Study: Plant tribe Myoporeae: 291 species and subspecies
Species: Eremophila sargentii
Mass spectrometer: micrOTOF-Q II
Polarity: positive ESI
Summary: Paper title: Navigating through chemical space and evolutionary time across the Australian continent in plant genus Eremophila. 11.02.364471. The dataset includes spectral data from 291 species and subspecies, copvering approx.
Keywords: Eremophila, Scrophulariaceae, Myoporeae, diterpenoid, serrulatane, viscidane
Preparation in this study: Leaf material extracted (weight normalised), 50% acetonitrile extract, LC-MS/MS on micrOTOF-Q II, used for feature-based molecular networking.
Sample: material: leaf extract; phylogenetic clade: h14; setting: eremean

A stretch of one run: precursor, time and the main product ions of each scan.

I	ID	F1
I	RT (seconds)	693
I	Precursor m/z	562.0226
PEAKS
131.066/45
255.064/100
256.082/41
381.201/34
560.044/54
//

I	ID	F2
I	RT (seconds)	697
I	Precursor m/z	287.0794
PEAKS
84.040/7
91.053/8
103.053/7
131.051/16
167.032/6
168.007/47
169.008/6
183.030/100
184.033/10
270.070/7
//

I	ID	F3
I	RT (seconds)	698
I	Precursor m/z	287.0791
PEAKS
103.055/3
108.041/2
131.049/17
132.051/3
140.001/2
147.040/2
167.041/3
168.005/40
169.009/4
183.029/100
184.033/6
211.082/2
245.216/2
271.065/2
272.055/3
//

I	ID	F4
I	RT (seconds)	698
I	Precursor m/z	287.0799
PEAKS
97.101/1
103.054/7
107.048/2
112.016/2
130.082/1
131.048/13
140.013/1
147.041/1
147.070/1
167.038/1
168.006/30
169.011/3
173.062/1
181.050/1
183.029/100
184.033/9
185.036/1
245.083/1
271.079/1
272.062/1
//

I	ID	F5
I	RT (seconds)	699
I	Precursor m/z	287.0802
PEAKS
91.055/2
99.006/1
103.052/4
127.005/1
131.049/14
132.054/2
140.011/2
167.036/3
168.006/38
169.009/2
173.065/1
181.048/2
183.029/100
184.034/13
185.030/2
186.017/2
195.030/1
199.110/1
252.967/1
270.095/1
271.123/1
//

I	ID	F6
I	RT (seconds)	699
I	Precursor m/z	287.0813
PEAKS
103.057/3
131.050/15
140.010/2
167.037/3
168.006/42
169.009/3
183.029/100
184.030/10
186.017/2
245.088/1
272.072/1
//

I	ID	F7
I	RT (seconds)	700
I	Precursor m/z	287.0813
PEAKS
103.054/3
131.050/12
132.057/1
166.025/1
167.036/3
168.006/38
169.008/3
173.060/1
181.055/1
183.029/100
184.030/6
185.032/2
186.015/3
255.067/2
272.070/1
//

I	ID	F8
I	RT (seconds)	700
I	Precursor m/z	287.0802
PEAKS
91.052/1
103.053/5
112.018/2
131.049/12
132.054/1
140.011/1
147.045/1
167.037/2
168.005/38
169.010/3
183.029/100
184.030/8
186.018/2
272.061/1
//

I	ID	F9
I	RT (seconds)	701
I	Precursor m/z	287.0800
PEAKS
68.994/1
103.055/3
105.068/1
107.056/1
131.049/15
140.009/1
147.046/2
149.015/1
167.034/2
168.005/35
169.012/1
183.029/100
184.031/10
186.015/2
195.049/1
272.067/1
//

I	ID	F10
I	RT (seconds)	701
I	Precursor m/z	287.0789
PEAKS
103.056/5
107.050/2
112.011/1
127.000/2
131.048/15
140.012/2
147.043/1
166.992/1
167.037/2
168.005/36
169.011/4
181.047/1
183.028/100
184.033/8
185.058/1
186.021/2
195.023/3
245.075/1
//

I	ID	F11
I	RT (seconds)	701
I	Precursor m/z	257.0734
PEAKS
67.017/1
68.997/1
103.054/5
129.032/2
131.049/8
132.052/1
153.018/28
154.020/3
255.065/100
257.074/7
//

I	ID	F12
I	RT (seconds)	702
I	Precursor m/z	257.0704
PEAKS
67.018/1
68.997/2
91.054/2
103.055/13
104.056/2
105.033/1
107.050/2
129.034/1
131.049/34
132.051/3
151.039/2
153.018/86
154.022/7
173.057/2
209.060/1
255.064/100
//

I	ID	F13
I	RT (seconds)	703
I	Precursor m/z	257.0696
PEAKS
67.017/1
77.038/1
79.054/1
91.054/3
103.054/15
104.059/1
107.049/3
123.044/1
131.049/47
132.052/5
151.039/2
153.018/100
154.021/7
173.059/2
179.032/1
255.065/41
//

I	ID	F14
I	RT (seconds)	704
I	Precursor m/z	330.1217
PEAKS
79.054/4
95.078/5
103.055/44
104.057/7
105.034/55
106.035/8
107.052/20
131.049/79
132.050/15
147.043/100
148.049/11
149.061/14
150.062/4
261.230/4
//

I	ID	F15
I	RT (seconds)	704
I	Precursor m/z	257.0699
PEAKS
79.054/2
91.055/2
103.054/15
104.057/1
107.049/3
131.049/47
132.053/4
151.039/3
153.018/100
154.022/6
173.060/2
179.033/1
255.065/20
//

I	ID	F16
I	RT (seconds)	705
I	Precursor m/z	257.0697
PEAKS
79.054/2
91.054/2
103.054/14
104.057/1
107.049/3
123.044/1
131.049/44
132.052/4
151.040/2
153.018/100
154.022/7
173.060/3
179.035/1
255.066/9
//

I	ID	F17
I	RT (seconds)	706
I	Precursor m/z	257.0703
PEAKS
79.054/2
91.054/2
103.054/14
107.049/3
123.044/1
131.049/45
132.053/4
151.038/3
153.018/100
154.022/7
173.061/2
179.033/1
255.066/7
//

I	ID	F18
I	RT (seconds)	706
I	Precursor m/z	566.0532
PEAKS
122.137/22
131.049/56
255.062/22
257.088/100
385.345/27
//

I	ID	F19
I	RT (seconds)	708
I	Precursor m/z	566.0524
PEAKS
67.065/19
131.047/25
257.081/100
525.533/19
564.050/24
//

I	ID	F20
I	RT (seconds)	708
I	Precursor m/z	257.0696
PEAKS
79.055/2
91.054/2
103.054/14
104.058/1
107.050/3
123.044/1
131.049/44
132.052/4
151.039/3
153.018/100
154.021/7
173.060/2
179.033/1
255.066/6
//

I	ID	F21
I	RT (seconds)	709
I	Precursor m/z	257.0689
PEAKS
79.054/2
91.054/2
103.054/14
104.057/1
107.049/3
123.043/1
131.049/46
132.052/4
151.039/3
153.018/100
154.022/6
173.059/2
179.035/1
255.065/7
//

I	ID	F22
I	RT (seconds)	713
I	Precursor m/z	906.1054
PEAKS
620.069/4
620.157/3
621.058/5
622.056/100
623.054/52
623.141/21
624.059/7
625.043/8
822.938/3
868.375/2
//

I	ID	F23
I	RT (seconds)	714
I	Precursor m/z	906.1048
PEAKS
285.074/4
620.051/3
621.059/3
622.055/100
623.055/54
624.066/11
625.043/6
848.400/3
//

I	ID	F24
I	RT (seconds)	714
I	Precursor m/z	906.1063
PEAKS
379.823/2
403.182/2
468.210/2
619.609/2
620.047/3
620.181/2
621.034/2
622.057/100
622.283/2
622.921/2
623.058/50
623.249/3
624.054/14
625.059/5
710.372/2
//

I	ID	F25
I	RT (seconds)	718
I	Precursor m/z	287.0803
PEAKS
103.054/2
131.049/8
140.011/1
168.005/27
169.010/2
183.029/59
184.033/5
186.016/1
270.053/100
271.057/36
272.061/5
285.076/30
//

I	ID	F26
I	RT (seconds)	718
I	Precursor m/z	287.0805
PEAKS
103.054/3
131.049/12
132.053/1
140.010/2
168.006/42
169.009/3
183.029/100
184.032/7
186.016/2
270.052/97
271.056/35
272.061/5
285.076/28
//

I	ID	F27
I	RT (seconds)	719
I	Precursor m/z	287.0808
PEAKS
103.055/3
131.049/13
132.052/1
140.010/1
168.006/38
169.008/3
183.029/100
184.033/8
186.015/1
270.053/58
271.056/21
272.060/4
285.076/18
//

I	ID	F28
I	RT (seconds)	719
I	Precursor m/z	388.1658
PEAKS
75.055/4
77.041/4
103.054/15
131.050/100
132.051/13
205.093/5
353.137/10
378.003/4
//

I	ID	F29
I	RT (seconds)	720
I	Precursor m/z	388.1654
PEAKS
103.055/14
131.049/100
131.123/3
132.052/15
203.104/2
205.084/4
353.145/4
354.142/2
355.111/3
//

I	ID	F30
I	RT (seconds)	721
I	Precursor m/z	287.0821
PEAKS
103.054/3
131.050/12
132.053/1
140.010/1
168.006/38
169.008/3
183.029/100
184.032/7
186.015/2
270.052/28
271.056/12
272.061/2
285.075/9
//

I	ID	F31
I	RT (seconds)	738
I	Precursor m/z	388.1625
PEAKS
77.036/4
103.053/13
131.049/100
132.054/10
205.090/19
353.132/12
354.148/7
//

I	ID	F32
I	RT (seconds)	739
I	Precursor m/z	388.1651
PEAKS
103.054/7
131.050/100
132.049/8
132.079/3
149.073/4
205.086/14
206.108/2
345.086/3
353.136/17
353.308/2
354.147/6
//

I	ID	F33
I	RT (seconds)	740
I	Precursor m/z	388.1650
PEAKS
69.071/2
103.055/9
104.052/2
121.059/2
131.049/100
132.053/9
149.064/2
163.074/2
205.087/11
206.086/2
223.104/2
233.131/2
353.142/13
354.136/4
//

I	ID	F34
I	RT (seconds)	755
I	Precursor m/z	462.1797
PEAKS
103.059/11
131.049/100
132.058/11
239.111/6
338.128/7
361.119/5
//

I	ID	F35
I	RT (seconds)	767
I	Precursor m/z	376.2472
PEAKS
157.060/17
199.175/18
209.125/17
292.209/37
293.189/59
294.184/17
302.183/100
358.256/19
//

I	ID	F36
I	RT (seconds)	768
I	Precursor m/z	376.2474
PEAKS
125.073/12
209.129/45
219.112/20
292.210/37
293.191/86
294.216/17
302.184/100
303.181/30
358.245/14
//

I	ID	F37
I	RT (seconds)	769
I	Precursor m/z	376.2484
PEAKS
108.046/8
126.053/10
191.132/8
209.135/41
210.109/7
210.141/10
218.129/17
274.754/7
275.186/11
275.220/11
292.201/59
293.189/73
294.193/19
302.189/100
303.197/19
358.249/21
//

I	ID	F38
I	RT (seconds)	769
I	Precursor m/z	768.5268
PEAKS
269.324/5
376.259/100
377.257/30
378.261/6
393.286/69
393.428/5
394.294/35
//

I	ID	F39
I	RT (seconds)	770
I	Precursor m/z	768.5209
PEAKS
376.259/100
377.263/22
378.262/4
393.287/57
394.281/21
394.365/3
395.290/4
700.835/3
741.025/2
//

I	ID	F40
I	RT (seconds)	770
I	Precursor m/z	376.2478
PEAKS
102.093/3
125.071/5
174.100/4
208.146/4
209.125/38
210.120/15
218.125/7
275.172/10
292.203/60
293.185/58
294.189/16
302.185/100
303.187/16
358.249/13
359.280/4
//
